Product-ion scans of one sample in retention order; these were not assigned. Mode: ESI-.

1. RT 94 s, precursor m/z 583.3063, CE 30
strong (>30%): 179.0539 253.1006 287.1922 287.2029 301.2106
medium (5-30%): 451.2053
weak (<5%): 61.9905

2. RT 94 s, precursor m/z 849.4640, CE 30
strong (>30%): 849.4741
medium (5-30%): 811.6541
weak (<5%): 274.2300 317.2042 319.1998 335.2146 335.2312 336.2216 336.2438 337.2301 775.5354 811.6301 815.6001

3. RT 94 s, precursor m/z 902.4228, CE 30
strong (>30%): 142.0517 267.1010 346.0983 392.1344 739.5200 849.4677
medium (5-30%): 278.0450 302.1051 392.1487

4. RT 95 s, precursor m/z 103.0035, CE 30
strong (>30%): 45.0016

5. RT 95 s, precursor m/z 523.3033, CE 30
strong (>30%): 227.1997 253.0919
medium (5-30%): 161.0461 243.1752 269.1505 275.1992 287.1638
weak (<5%): 59.0136 101.0236 119.0332 121.0976 215.1731 227.1445 227.2342 231.2181 287.1839

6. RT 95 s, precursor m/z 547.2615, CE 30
strong (>30%): 251.2006 474.2014 503.2441
medium (5-30%): 253.0912 447.2498 458.2436 459.2579 460.2297 475.2441 475.2699 488.2318 547.2692
weak (<5%): 59.0157 249.1846 275.2010 432.2364 444.2330 447.2322 460.2043 519.2397 532.2117

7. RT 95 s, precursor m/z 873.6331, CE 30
strong (>30%): 61.9883 273.1884 799.5966 873.6318
medium (5-30%): 253.0905 335.2157 361.2297 813.6396
weak (<5%): 229.1964 309.1310

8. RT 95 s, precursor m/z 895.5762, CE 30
strong (>30%): 365.2735 383.2813
medium (5-30%): 347.2603 821.5563 821.6187
weak (<5%): 365.3079 366.2739

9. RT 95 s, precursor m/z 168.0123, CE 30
strong (>30%): 153.0094

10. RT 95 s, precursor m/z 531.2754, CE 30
strong (>30%): 249.1880 351.2355 531.2759
medium (5-30%): 44.9983 119.0325 249.2020 253.0898 275.0894
weak (<5%): 59.0120

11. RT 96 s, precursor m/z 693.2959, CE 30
strong (>30%): 598.2664
medium (5-30%): 61.9887 181.0871 357.2030 580.2571

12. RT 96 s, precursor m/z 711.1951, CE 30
strong (>30%): 201.1478 531.1534 531.1756 607.1845
medium (5-30%): 273.1888 607.1622 639.1950

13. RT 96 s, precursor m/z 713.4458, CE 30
strong (>30%): 201.1470
medium (5-30%): 179.0521 275.1930 275.2139 533.4646 609.1958 609.2104

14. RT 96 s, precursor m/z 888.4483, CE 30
strong (>30%): 251.1001 376.1470 808.6478
medium (5-30%): 61.9867 126.0564 253.0832 634.3420 651.3486 699.4738 861.5500

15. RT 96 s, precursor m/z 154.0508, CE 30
strong (>30%): 40.0208 65.9993
medium (5-30%): 85.0046

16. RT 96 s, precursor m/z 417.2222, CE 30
strong (>30%): 59.0150 255.2295 339.1937
medium (5-30%): 317.2016 337.1734

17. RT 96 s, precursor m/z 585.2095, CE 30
strong (>30%): 509.1978
medium (5-30%): 249.1834 253.0938 275.2051 481.1992 482.2158 541.2227
weak (<5%): 59.0114 61.9884 75.0087 98.0232 289.1873 416.2202

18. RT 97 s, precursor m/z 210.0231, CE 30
strong (>30%): 61.9892 78.9596 139.0400
medium (5-30%): 41.0042 54.0336 54.0394 80.9628 80.9817 96.9557 107.9922

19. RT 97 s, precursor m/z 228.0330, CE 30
strong (>30%): 60.9761 72.9767 126.0010 134.0253
medium (5-30%): 52.0213 65.9986 83.0219 83.9888 83.9997 85.0279 90.0337 98.0060 107.9905 114.9873 140.0159 150.0005
weak (<5%): 55.0205 73.0114 81.9763

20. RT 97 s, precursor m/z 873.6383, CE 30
strong (>30%): 61.9884 873.6474
medium (5-30%): 335.2199 361.2256 810.6202 810.6512 810.6778 813.6693
weak (<5%): 45.9940 365.2601 365.2762

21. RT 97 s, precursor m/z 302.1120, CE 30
strong (>30%): 41.9988 59.0141 97.0290 113.0263 175.0009
medium (5-30%): 60.0166 61.9880 66.0008 69.0363 73.0144 112.9857 126.0422 131.0189

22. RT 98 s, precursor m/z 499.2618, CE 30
strong (>30%): 132.0122 137.0626 253.0865 337.1708
medium (5-30%): 114.9331

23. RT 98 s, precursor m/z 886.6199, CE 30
strong (>30%): 782.6104 810.6571 886.6245
medium (5-30%): 103.0059 119.9467 251.1068 376.1483 723.4922 724.5060 782.5189 782.6321 810.6175 812.5792 826.6603
weak (<5%): 75.0106 126.0580

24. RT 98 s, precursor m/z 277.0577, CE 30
strong (>30%): 59.0147 61.9897 97.0276

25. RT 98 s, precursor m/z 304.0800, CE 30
strong (>30%): 61.9892

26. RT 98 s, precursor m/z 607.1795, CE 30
strong (>30%): 531.1680
medium (5-30%): 249.1840 531.2088 607.1711
weak (<5%): 563.2086

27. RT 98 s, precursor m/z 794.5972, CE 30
strong (>30%): 794.6071
weak (<5%): 161.0470 253.0921 331.2575 405.2639 614.5487 720.5341 744.5505

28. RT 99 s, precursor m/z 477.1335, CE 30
strong (>30%): 227.0300 284.2684
medium (5-30%): 61.9895 126.0542 142.0472 148.0056 152.9927 177.0266 283.2624 450.2873
weak (<5%): 162.0234 192.0166 297.1919 387.1009

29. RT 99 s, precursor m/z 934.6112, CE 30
strong (>30%): 122.9761 275.1962 277.2048 302.2167 379.1241 380.1286 381.1232 397.1423 398.1425 415.1477 631.3389 656.3371 657.3571 658.3271 676.3495 676.3793 682.3458 782.6031 842.5798 874.6433
medium (5-30%): 275.2111 276.1973 277.2166 301.2237 399.1404 632.3208 654.3186 655.3043 657.3121 674.3541 830.6325 860.5609 860.5959
weak (<5%): 161.0394 252.1953

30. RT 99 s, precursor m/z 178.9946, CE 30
strong (>30%): 59.0141
medium (5-30%): 41.9991

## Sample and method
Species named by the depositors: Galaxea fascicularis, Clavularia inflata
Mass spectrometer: ABI Sciex 6600 TripleTOF
Time: 72 h
Method: HILIC, negative mode
Treatment: heat stress (33 °C)
Material: whole coral holobiont
Sample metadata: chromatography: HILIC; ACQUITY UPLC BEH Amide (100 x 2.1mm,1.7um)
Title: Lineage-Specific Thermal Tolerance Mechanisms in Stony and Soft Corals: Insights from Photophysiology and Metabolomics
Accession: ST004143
